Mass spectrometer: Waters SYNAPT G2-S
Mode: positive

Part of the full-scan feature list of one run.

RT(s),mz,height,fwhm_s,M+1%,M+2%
444,980.232,7.4e2,13,-,-
444,1054.254,4.7e2,1,-,-
444,949.234,4.2e2,3,74,-
444,947.241,6.3e2,15,-,-
444,515.520,4.6e2,2,-,-
444,136.010,3.9e2,6,-,-
444,487.487,3.7e2,2,-,-
444,1021.246,4.1e2,2,-,-
444,250.070,8.6e2,12,-,-
444,762.189,4.9e2,3,-,-
444,81.070,4.8e2,9,-,-
444,253.025,3.9e2,6,-,-
444,150.024,3.8e2,3,-,-
444,909.225,3.7e2,6,-,-
444,214.248,3.6e2,4,-,-
445,875.214,3.9e2,2,-,-
445,455.100,4.9e2,4,-,-
445,1023.257,4.8e2,2,-,-
446,237.054,6.5e2,2,-,-
446,908.216,7.7e2,9,68,-
446,1055.247,4.9e2,9,-,-
446,364.178,3.8e2,8,-,-
446,984.223,3.8e2,2,-,-
446,458.453,8.6e2,9,-,-
446,1021.257,5.0e2,5,-,-
447,1022.263,5.7e2,3,-,-
447,875.225,5.4e2,13,-,-
447,515.517,4.0e2,3,-,-
447,762.181,4.1e2,6,-,-
447,982.230,7.0e2,14,47,-
447,612.156,4.9e2,5,-,-
449,265.042,8.3e2,7,-,-
449,612.149,4.7e2,2,-,-
449,874.234,3.9e2,3,-,-
449,835.199,6.0e2,11,68,27
449,262.054,5.6e2,2,-,-
449,107.015,4.2e2,8,-,-
449,907.223,7.0e2,3,-,-
450,980.222,5.6e2,2,-,-
450,873.223,7.5e2,8,-,-
450,284.319,4.3e2,2,-,-
450,144.099,3.6e2,5,-,-
450,909.215,5.4e2,9,66,-
450,458.457,5.6e2,1,-,-
450,240.262,4.4e2,5,-,-
450,400.326,3.9e2,2,-,-
450,427.060,3.7e2,8,-,-
451,471.073,4.2e2,7,-,-
452,908.207,6.2e2,3,-,-
452,427.069,6.5e2,6,-,-
452,354.155,5.1e2,2,-,-
452,252.027,4.6e2,1,-,-
452,214.248,3.8e2,6,-,-
452,459.458,3.7e2,4,-,-
452,334.326,7.3e2,13,-,-
452,262.054,6.3e2,6,-,-
452,799.208,5.0e2,3,-,-
452,873.231,4.3e2,3,-,-
452,284.322,6.3e2,7,-,-
452,687.172,5.5e2,8,-,-
452,212.089,4.6e2,5,-,-
452,217.045,4.2e2,5,-,-
452,611.160,3.9e2,4,-,-
454,237.057,5.3e2,3,-,-
455,269.107,4.0e2,7,-,-
455,447.115,4.6e2,5,-,-
455,833.191,6.1e2,4,-,-
456,486.483,7.5e2,9,-,-
456,611.156,4.1e2,3,-,-
456,835.202,5.1e2,4,-,-
456,1056.245,5.3e2,4,-,-
456,761.192,5.3e2,3,-,-
457,909.217,5.8e2,5,-,-
457,799.211,4.4e2,1,-,-
457,316.237,4.3e2,1,-,-
457,136.009,4.1e2,1,-,-
457,147.045,5.6e2,3,-,-
457,948.242,4.9e2,8,-,-
457,1023.247,3.8e2,6,-,-
457,873.223,7.2e2,3,-,-
458,611.162,5.0e2,3,-,-
460,113.004,8.2e2,6,-,-
460,835.208,3.7e2,3,69,-
460,237.050,6.8e2,7,-,-
460,761.185,6.4e2,6,-,-
460,1054.241,5.1e2,5,-,-
460,173.059,3.9e2,4,-,-
460,337.081,3.9e2,1,32,-
461,279.128,6.8e2,9,-,-
461,354.157,5.2e2,12,-,-
461,336.992,4.0e2,5,-,-
461,71.049,6.6e2,3,-,-
461,1022.258,5.3e2,3,-,-
461,982.239,4.6e2,2,-,-
461,337.088,6.6e2,2,18,-
462,909.220,4.7e2,4,-,-
462,1054.251,4.1e2,3,-,-
462,982.233,5.9e2,19,-,-
462,948.241,4.9e2,3,62,49
462,240.260,4.9e2,2,-,-
463,980.233,6.5e2,8,97,-
463,337.087,4.9e2,1,-,-
464,536.142,4.2e2,1,-,-
464,874.227,5.2e2,1,-,-
465,949.239,4.9e2,7,-,-
465,288.209,3.7e2,2,-,-
465,687.169,5.3e2,11,-,-
465,104.999,5.2e2,9,-,-
466,161.048,4.9e2,2,-,-
466,79.054,3.7e2,2,-,-
466,361.081,7.6e2,11,-,-
466,907.224,6.4e2,3,-,-
466,255.130,4.5e2,7,-,-
466,980.219,4.1e2,1,69,-
466,1023.253,4.0e2,7,61,-
466,447.117,4.1e2,6,-,-
468,427.064,4.2e2,4,-,-
468,297.138,7.3e2,13,26,-
468,982.225,6.9e2,5,-,-
468,835.205,5.5e2,5,-,-
468,833.189,5.0e2,3,-,-
468,347.169,4.8e2,11,-,-
468,1054.244,3.9e2,9,-,-
469,907.217,6.3e2,3,-,-
469,219.008,4.2e2,4,-,-
469,1056.257,3.9e2,2,-,-
470,455.100,6.0e2,24,-,-
470,305.294,5.1e2,4,-,-
470,980.223,4.2e2,4,-,-
470,136.011,3.7e2,4,-,-
471,982.227,4.3e2,3,-,-
471,252.028,4.0e2,3,-,-
471,253.025,5.0e2,4,-,-
471,515.516,3.7e2,4,-,-
471,908.223,7.9e2,2,26,-
472,458.453,8.6e2,20,-,-
472,237.057,5.2e2,3,-,-
472,1021.260,3.9e2,14,-,-
473,334.325,5.0e2,5,-,-
473,1055.246,4.1e2,11,-,-
473,799.213,3.7e2,2,-,-
473,455.101,7.5e2,18,-,-
473,212.089,5.7e2,2,-,-
474,427.070,4.2e2,4,-,-
474,240.261,3.9e2,4,-,-
474,980.233,7.4e2,16,-,-
474,908.208,6.7e2,2,77,-
474,354.155,6.5e2,4,-,-
474,875.225,4.0e2,4,-,-
475,147.157,3.9e2,1,-,-
475,250.073,7.8e2,1,-,-
475,611.157,5.6e2,5,-,-
475,336.991,4.8e2,3,-,-
475,163.038,4.7e2,14,-,-
475,107.015,4.5e2,1,-,-
475,1023.259,4.4e2,2,60,-
475,412.100,4.0e2,1,-,-
476,337.084,5.8e2,15,-,-
476,486.483,5.3e2,5,-,-
476,947.235,4.6e2,5,-,-
476,161.048,4.2e2,2,-,-
476,536.142,4.2e2,3,-,-
476,173.059,5.5e2,5,-,-
477,471.072,4.8e2,4,-,-
477,948.240,4.9e2,5,-,-
477,981.237,5.1e2,8,-,-
477,1054.253,4.4e2,11,81,-
477,334.328,5.0e2,4,-,-
477,284.322,4.6e2,6,-,-
478,873.224,7.1e2,4,-,-
478,458.455,6.8e2,2,-,-
478,250.071,7.0e2,14,-,-
479,873.237,3.8e2,4,57,-
480,217.044,3.7e2,5,-,-
482,364.176,4.7e2,2,-,-
482,337.089,4.3e2,7,-,-
482,237.059,4.1e2,4,-,-
483,687.169,5.1e2,1,-,-
483,158.994,3.7e2,3,-,-
484,908.219,6.8e2,7,-,-
484,427.068,4.6e2,10,-,-
484,134.025,4.3e2,4,-,-
484,429.103,3.9e2,11,-,-
484,297.138,7.1e2,2,-,-
484,686.179,5.0e2,2,-,-
485,906.216,8.1e2,7,-,-
485,324.184,3.8e2,9,-,-
485,219.008,3.7e2,13,-,-
485,284.321,5.0e2,4,-,-
485,427.063,6.5e2,3,18,-
485,982.235,6.2e2,6,55,-
485,107.015,3.9e2,9,-,-
486,981.233,6.0e2,8,-,-
486,103.020,7.1e2,33,-,-
486,361.350,6.3e2,2,-,-
486,417.049,3.9e2,3,-,-
486,906.230,3.8e2,3,-,-
486,255.129,4.9e2,3,-,-
486,1055.248,4.4e2,1,89,-
486,173.059,4.3e2,4,-,-
